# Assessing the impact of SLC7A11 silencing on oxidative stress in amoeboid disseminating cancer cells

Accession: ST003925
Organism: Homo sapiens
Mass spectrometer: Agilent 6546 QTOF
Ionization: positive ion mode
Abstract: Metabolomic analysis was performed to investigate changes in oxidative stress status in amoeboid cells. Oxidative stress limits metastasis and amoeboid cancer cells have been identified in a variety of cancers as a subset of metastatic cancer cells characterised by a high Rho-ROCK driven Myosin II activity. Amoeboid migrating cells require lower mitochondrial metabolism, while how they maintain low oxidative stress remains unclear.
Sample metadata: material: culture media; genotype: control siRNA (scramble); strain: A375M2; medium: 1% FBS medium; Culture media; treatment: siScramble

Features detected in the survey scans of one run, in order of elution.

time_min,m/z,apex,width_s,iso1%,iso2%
2.69,185.892,1.6e4,5,-,-
2.69,340.845,1.3e4,8,-,-
2.69,102.942,1.1e4,96,-,-
2.69,304.873,5.8e3,6,-,-
2.69,439.811,5.4e3,5,-,-
2.69,332.829,5.1e3,6,-,-
2.71,126.936,2.6e4,6,-,-
2.71,233.890,2.2e4,5,-,-
2.71,224.885,2.2e4,5,-,-
2.71,109.942,2.1e4,8,-,-
2.71,100.963,1.9e4,6,11,-
2.71,236.886,1.6e4,14,-,-
2.71,244.875,1.5e4,5,-,-
2.71,216.896,1.3e4,5,-,-
2.71,225.901,1.2e4,5,-,-
2.71,512.778,1.1e4,10,-,-
2.71,320.850,1.1e4,4,-,-
2.71,302.891,1.1e4,12,-,-
2.71,302.862,8.6e3,7,-,-
2.71,359.819,8.1e3,5,-,-
2.71,351.829,7.4e3,6,-,-
2.71,177.904,5.3e3,6,-,-
2.73,145.909,2.5e4,8,-,-
2.73,382.821,2.0e4,12,-,-
2.73,168.911,2.0e4,7,-,-
2.73,275.866,1.6e4,11,-,-
2.73,466.772,1.2e4,8,-,-
2.73,496.800,9.1e3,14,-,-
2.73,158.900,8.3e3,14,-,-
2.73,317.842,7.6e3,7,-,-
2.73,203.898,7.1e3,11,-,-
2.73,126.127,6.4e3,15,-,-
2.73,401.795,5.4e3,6,-,-
2.74,210.887,2.7e4,10,-,-
2.74,202.899,2.4e4,12,-,-
2.74,267.877,2.2e4,12,29,-
2.74,450.796,1.3e4,12,29,24
2.74,320.838,1.1e4,10,25,-
2.74,336.816,1.1e4,11,-,-
2.74,263.849,8.7e3,6,-,-
2.74,268.876,6.1e3,10,-,-
2.74,385.816,5.8e3,11,-,-
2.74,309.854,5.8e3,13,-,-
2.74,173.888,5.4e3,11,-,-
2.74,125.986,5.3e3,6,-,-
2.76,144.909,1.0e4,11,-,-
2.76,397.834,8.9e3,9,-,-
2.76,186.922,8.4e3,13,-,-
2.76,580.752,7.3e3,11,-,-
2.78,170.927,3.4e4,12,-,-
2.78,218.909,3.0e4,12,-,-
2.78,332.856,1.4e4,13,21,-
2.78,604.787,1.3e4,8,-,-
2.78,200.944,1.1e4,8,-,-
2.78,389.846,7.2e3,10,37,-
2.78,462.846,5.9e3,9,-,-
2.78,381.856,5.3e3,10,-,-
2.79,442.876,2.5e4,10,43,41
2.79,588.810,2.0e4,9,24,23
2.79,572.832,1.4e4,10,41,49
2.79,127.909,1.0e4,12,-,-
2.79,112.921,9.8e3,9,-,-
2.79,202.932,9.7e3,11,-,-
2.79,137.920,8.1e3,14,-,-
2.79,718.766,6.8e3,8,-,-
2.79,165.899,6.5e3,12,-,-
2.79,260.887,6.0e3,11,-,-
2.79,221.133,5.8e3,13,-,-
2.79,686.813,5.7e3,8,-,-
2.79,694.732,5.7e3,9,46,69
2.81,160.923,1.2e4,13,-,-
2.81,112.006,9.7e3,13,-,-
2.81,316.878,9.0e3,12,44,-
2.81,414.881,8.9e3,10,-,-
2.81,186.086,7.9e3,10,-,-
2.81,702.790,7.7e3,12,-,-
2.81,158.927,7.6e3,10,-,-
2.81,184.967,6.8e3,8,-,-
2.81,125.940,6.2e3,11,-,-
2.81,139.973,5.7e3,10,-,-
2.83,204.096,1.6e4,11,-,-
2.83,259.889,1.6e4,12,45,-
2.83,366.843,1.5e4,13,-,-
2.83,282.903,9.4e3,14,-,-
2.84,184.959,3.3e4,10,14,12
2.84,110.959,1.7e4,9,13,-
2.84,324.867,1.2e4,13,58,-
2.84,194.910,1.1e4,12,31,-
2.84,283.892,9.3e3,14,-,-
2.84,284.924,7.0e3,9,-,-
2.84,314.917,5.3e3,10,-,-
2.86,124.939,3.6e4,11,-,-
2.86,138.972,2.4e4,9,-,-
2.86,154.949,1.6e4,11,14,-
2.86,109.962,1.4e4,9,-,-
2.86,312.918,1.3e4,11,-,-
2.86,284.889,9.8e3,14,-,-
2.86,426.898,7.1e3,10,-,-
2.86,564.775,7.0e3,12,-,-
2.86,368.876,6.6e3,9,-,-
2.86,350.866,6.6e3,13,-,-
2.86,203.399,6.1e3,12,-,-
2.86,251.900,6.1e3,12,-,-
2.86,300.901,6.0e3,11,-,-
2.86,548.796,5.4e3,9,-,-
2.86,254.896,5.4e3,13,-,-
2.86,317.877,5.3e3,11,-,-
2.86,480.823,5.3e3,14,-,-
2.88,183.962,3.6e4,10,-,-
2.88,266.914,1.8e4,13,-,-
2.88,434.818,8.9e3,12,42,42
2.88,140.969,8.4e3,9,-,-
2.88,238.919,6.6e3,10,-,-
2.88,556.855,6.3e3,10,-,-
2.88,267.915,6.1e3,13,-,-
2.88,398.903,6.0e3,10,-,-
2.88,268.912,5.5e3,16,-,-
2.88,352.898,5.4e3,9,-,-
2.89,299.038,3.3e4,4,-,-
2.89,315.015,1.7e4,4,-,-
2.89,130.085,1.7e4,5,-,-
2.91,204.895,3.0e4,4,-,-
2.91,334.852,2.3e4,4,-,-
2.91,350.830,2.2e4,4,-,-
2.91,176.883,2.0e4,4,-,-
2.91,185.059,1.8e4,5,-,-
2.91,160.906,1.6e4,4,-,-
2.91,318.875,1.2e4,3,-,-
2.91,170.944,7.9e3,7,-,-
2.91,448.833,6.7e3,9,-,-
2.91,188.917,6.4e3,7,-,-
2.91,464.809,6.2e3,5,-,-
2.91,480.785,6.2e3,3,-,-
2.93,136.921,1.1e4,4,-,-
2.93,356.847,8.2e3,5,-,-
2.93,288.859,7.2e3,5,-,-
2.93,340.869,6.9e3,4,-,-
2.93,272.882,6.3e3,3,-,-
2.93,147.112,5.5e3,5,-,-
2.94,300.833,2.8e4,3,-,-
2.94,226.890,1.4e4,5,-,-
2.94,352.842,1.3e4,4,-,-
2.94,362.803,7.1e3,4,-,-
2.96,306.850,3.5e4,4,-,-
2.96,368.820,2.0e4,4,-,-
2.96,448.780,9.8e3,4,-,-
2.96,374.838,6.2e3,6,-,-
2.96,166.915,5.2e3,4,-,-
2.98,294.876,1.0e4,8,-,-
2.98,180.893,6.2e3,6,-,-
2.99,246.118,2.6e4,4,-,-
2.99,221.123,2.4e4,4,-,-
2.99,264.148,1.2e4,4,-,-
2.99,232.906,6.6e3,6,-,-
2.99,300.893,6.4e3,4,-,-
2.99,586.267,6.4e3,7,-,-
2.99,362.863,5.8e3,6,-,-
3.01,288.920,2.5e4,4,-,-
3.01,327.050,1.3e4,4,-,-
3.01,220.933,1.1e4,4,-,-
3.01,158.963,8.7e3,6,-,-
3.01,424.895,7.4e3,4,-,-
3.01,177.060,6.5e3,5,-,-
3.01,604.251,5.8e3,5,-,-
3.01,207.049,5.2e3,3,-,-
3.03,164.929,2.0e4,5,-,-
3.03,186.911,1.6e4,4,-,-
3.03,216.922,1.2e4,3,-,-
3.03,248.881,6.0e3,4,-,-
3.14,582.269,2.9e4,5,24,-
3.14,600.279,1.4e4,4,20,-
3.16,189.159,7.2e3,4,-,-
3.16,216.922,5.5e3,5,-,-
3.18,280.091,3.0e4,4,-,-
3.18,359.090,1.3e4,4,-,-
3.18,200.039,1.1e4,5,-,-
3.18,221.017,1.1e4,4,-,-
3.18,207.013,1.0e4,4,-,-
3.18,299.042,6.2e3,3,-,-
3.18,451.118,6.1e3,3,-,-
3.19,164.028,3.1e4,4,-,-
3.19,197.100,1.1e4,4,-,-
3.19,104.992,8.3e3,3,-,-
3.21,261.087,3.3e4,7,9,4
3.21,130.097,1.0e4,5,-,-
3.21,219.025,8.1e3,23,-,-
3.21,116.070,6.4e3,8,-,-
3.23,175.118,2.2e4,6,9,-
3.24,239.105,6.0e3,9,-,-
3.29,205.067,2.3e4,10,9,-
3.33,169.057,9.3e3,12,-,-
3.33,102.054,5.8e3,11,-,-
3.33,271.963,5.6e3,18,-,-
3.34,510.195,2.1e4,5,19,-
3.34,707.260,1.8e4,5,29,16
3.34,176.090,1.1e4,7,-,-
3.36,263.145,1.8e4,6,8,-
3.36,729.241,6.4e3,5,44,-
3.38,137.070,3.2e4,6,7,-
3.38,332.094,7.2e3,7,-,-
3.39,383.114,3.2e4,22,16,5
3.39,103.038,1.9e4,6,-,-
3.39,354.075,5.9e3,7,-,-
3.39,435.055,5.5e3,13,-,-
3.39,261.010,5.4e3,11,-,-
3.41,203.014,1.9e4,6,-,-
3.41,102.091,1.2e4,7,-,-
3.41,214.005,1.0e4,18,-,-
3.41,164.929,9.0e3,14,-,-
3.41,181.032,6.9e3,6,-,-
3.43,306.060,9.3e3,6,-,-
3.44,112.021,2.0e4,7,-,-
3.44,423.061,1.2e4,7,17,33
3.44,224.084,9.5e3,5,-,-
3.44,328.042,9.4e3,7,-,-
3.44,254.822,7.5e3,14,-,-
3.46,126.036,1.5e4,10,-,-
3.46,316.110,1.1e4,5,-,-
3.46,123.068,1.0e4,11,10,-
3.46,381.077,8.0e3,13,18,19
3.46,138.906,6.7e3,14,-,-
3.48,136.047,3.6e4,9,6,-
3.48,129.065,1.3e4,5,-,-
3.48,164.028,9.0e3,14,-,-
3.48,312.951,7.3e3,13,-,-
3.51,256.819,9.4e3,13,-,-
3.51,160.096,8.5e3,6,-,-
3.51,191.075,5.3e3,9,-,-
3.53,191.039,2.7e4,17,10,-
3.53,138.053,1.1e4,7,-,-
3.53,160.034,1.1e4,5,-,-
3.53,176.040,9.0e3,5,-,-
3.53,244.078,8.6e3,7,-,-
3.53,170.031,6.2e3,5,-,-
3.53,242.916,5.4e3,7,-,-
3.54,342.063,1.5e4,4,-,-
3.54,320.081,1.4e4,5,-,-
3.56,515.019,2.5e4,4,14,-
3.56,298.099,1.8e4,6,-,-
3.56,357.247,1.0e4,4,-,-
3.56,335.093,8.7e3,7,-,-
3.56,197.127,7.8e3,7,-,-
3.56,509.004,7.3e3,4,-,-
3.56,158.995,6.9e3,26,-,-
3.58,493.038,3.2e4,6,18,-
3.58,130.049,3.0e4,6,7,-
3.58,465.042,1.3e4,5,-,-
3.58,177.031,1.2e4,5,-,-
3.58,147.075,9.7e3,6,-,-
3.58,585.113,9.3e3,5,-,-
3.58,487.023,8.2e3,5,-,-
3.58,276.118,6.2e3,6,-,-
3.59,156.076,3.6e4,4,-,-
3.59,139.097,3.2e4,5,-,-
3.59,689.207,3.0e4,5,29,-
3.59,352.061,2.1e4,5,23,14
3.59,171.076,1.8e4,4,-,-
3.59,123.055,1.6e4,5,-,-
3.59,148.132,1.4e4,4,-,-
3.59,264.053,1.4e4,5,-,-
3.59,197.088,1.1e4,4,-,-
3.59,125.070,1.1e4,4,-,-
3.59,101.059,1.0e4,5,-,-
3.59,155.080,9.1e3,13,-,-
3.59,102.054,9.1e3,6,-,-
3.59,277.087,9.1e3,5,-,-
3.59,127.122,8.9e3,4,-,-
3.59,127.086,8.7e3,4,-,-
3.59,543.130,8.6e3,4,-,-
3.59,134.059,8.3e3,5,-,-
3.59,565.291,8.2e3,5,-,-
3.59,189.072,8.0e3,5,-,-
3.59,1175.362,7.7e3,6,55,-
3.59,128.070,7.6e3,5,-,-
3.59,266.073,7.4e3,4,-,-
3.59,820.290,7.0e3,4,-,-
3.59,114.090,6.9e3,4,-,-
3.59,304.044,6.9e3,7,-,-
3.59,851.260,6.8e3,4,-,-
3.59,314.083,6.0e3,4,-,-
3.59,189.086,5.9e3,3,-,-
3.59,133.096,5.7e3,5,-,-
3.59,154.085,5.5e3,7,-,-
3.59,122.026,5.4e3,4,-,-
3.59,364.061,5.2e3,4,-,-
3.61,150.076,3.4e4,5,-,-
3.61,100.075,3.1e4,4,-,-
3.61,132.065,2.1e4,5,-,-
3.61,352.160,1.6e4,4,19,-
3.61,286.174,1.5e4,5,-,-
3.61,143.081,1.4e4,13,-,-
3.61,370.152,1.4e4,5,-,-
3.61,112.075,1.3e4,13,-,-
3.61,237.133,1.2e4,5,-,-
3.61,136.075,1.0e4,7,-,-
3.61,267.057,9.8e3,6,-,-
3.61,277.114,8.8e3,5,-,-
3.61,126.091,7.9e3,4,-,-
3.61,1013.311,7.8e3,5,-,-
3.61,244.164,7.4e3,5,-,-
3.61,156.101,7.3e3,12,-,-
3.61,351.156,7.1e3,5,-,-
3.61,374.142,6.9e3,5,-,-
3.61,114.054,6.5e3,5,-,-
3.61,138.091,6.3e3,10,-,-
3.61,249.120,6.0e3,5,-,-
3.61,251.098,5.8e3,4,-,-
3.63,235.118,2.9e4,6,-,-
3.63,310.109,1.7e4,10,-,-
3.63,288.201,1.5e4,5,-,-
3.63,126.065,1.5e4,6,-,-
3.63,122.059,1.2e4,6,-,-
3.63,581.257,8.8e3,7,34,-
3.63,713.308,6.8e3,6,52,-
3.63,490.167,6.0e3,10,-,-
3.64,145.049,3.1e4,6,11,-
3.64,609.256,1.1e4,9,43,-
3.64,613.155,9.1e3,7,30,-
3.64,302.107,6.4e3,13,-,-
3.64,181.106,6.4e3,11,-,-
3.64,247.139,5.9e3,5,-,-
3.64,182.099,5.8e3,11,-,-
3.64,434.210,5.7e3,11,-,-
3.64,635.137,5.5e3,9,-,-
3.66,241.117,1.8e4,12,18,-
3.66,199.070,1.1e4,13,-,-
3.66,332.096,1.0e4,12,-,-
3.66,374.081,9.8e3,12,-,-
3.66,587.273,7.6e3,7,34,-
3.66,105.000,5.8e3,8,-,-
3.66,667.215,5.7e3,8,-,-
3.68,227.137,7.6e3,12,-,-
3.68,280.125,7.5e3,15,-,-
3.69,126.054,2.1e4,15,-,-
3.69,529.128,1.6e4,10,22,-
3.69,147.112,9.5e3,15,-,-
3.69,200.973,7.6e3,10,-,-
3.69,523.112,7.4e3,10,37,-
3.69,420.103,5.3e3,11,-,-
3.71,258.143,1.6e4,14,23,-
3.71,214.013,1.3e4,12,-,-
3.71,202.179,1.0e4,7,-,-
3.71,102.091,9.6e3,14,-,-
3.71,501.129,6.3e3,9,-,-
3.71,410.041,5.2e3,10,-,-
3.73,235.995,3.4e4,11,-,-
3.73,192.032,1.7e4,12,-,-
3.73,551.110,1.6e4,10,-,-
3.73,254.149,1.2e4,14,-,-
3.73,192.006,1.2e4,12,-,-
3.73,239.105,1.2e4,19,14,-
3.73,142.085,1.1e4,9,-,-
3.73,195.121,7.3e3,15,-,-
3.73,153.065,6.4e3,16,-,-
3.73,110.096,6.2e3,14,-,-
3.73,545.094,6.1e3,11,-,-
3.74,158.018,1.9e4,12,10,-
3.74,227.157,1.4e4,13,16,-
3.74,492.964,1.1e4,10,26,-
3.74,470.982,9.1e3,8,-,-
3.74,427.184,8.7e3,11,22,-
3.74,273.950,7.5e3,11,-,-
3.74,449.166,7.0e3,16,26,-
3.74,291.060,5.2e3,10,-,-
3.76,274.164,1.7e4,15,-,-
3.76,245.148,1.7e4,11,19,-
3.76,158.128,1.2e4,8,-,-
3.76,391.020,7.9e3,10,-,-
3.76,267.144,6.1e3,7,-,-
3.76,269.079,5.3e3,11,-,-
3.78,369.038,9.2e3,9,-,-
3.78,347.057,9.0e3,9,-,-
3.78,300.190,8.4e3,7,-,-
3.79,262.127,1.4e4,10,19,-
3.79,134.059,1.1e4,8,-,-
3.79,315.935,8.9e3,13,-,-
3.79,477.903,5.3e3,10,-,-
3.81,152.070,1.7e4,8,-,-
3.81,397.037,8.3e3,10,-,-
3.83,156.032,3.3e4,21,8,-
3.83,266.030,1.9e4,9,13,-
3.83,376.027,1.2e4,11,-,-
3.83,169.057,8.1e3,22,-,-
3.83,479.048,5.7e3,15,-,-
3.84,132.986,3.3e4,8,-,-
3.84,405.090,1.6e4,9,17,-
3.84,244.048,1.1e4,13,-,-
3.84,261.086,9.7e3,12,-,-
3.84,242.983,5.8e3,17,-,-
3.84,515.086,5.4e3,8,-,-
3.84,389.112,5.2e3,11,-,-
3.86,257.133,2.1e4,13,-,-
3.86,175.118,1.6e4,42,-,-
3.86,212.973,1.3e4,17,-,-
3.86,205.067,9.6e3,14,-,-
3.86,302.118,7.7e3,13,-,-
3.86,142.017,7.6e3,21,-,-
3.86,276.074,7.3e3,18,-,-
3.86,156.041,5.3e3,23,-,-
3.88,219.025,3.4e4,14,-,-
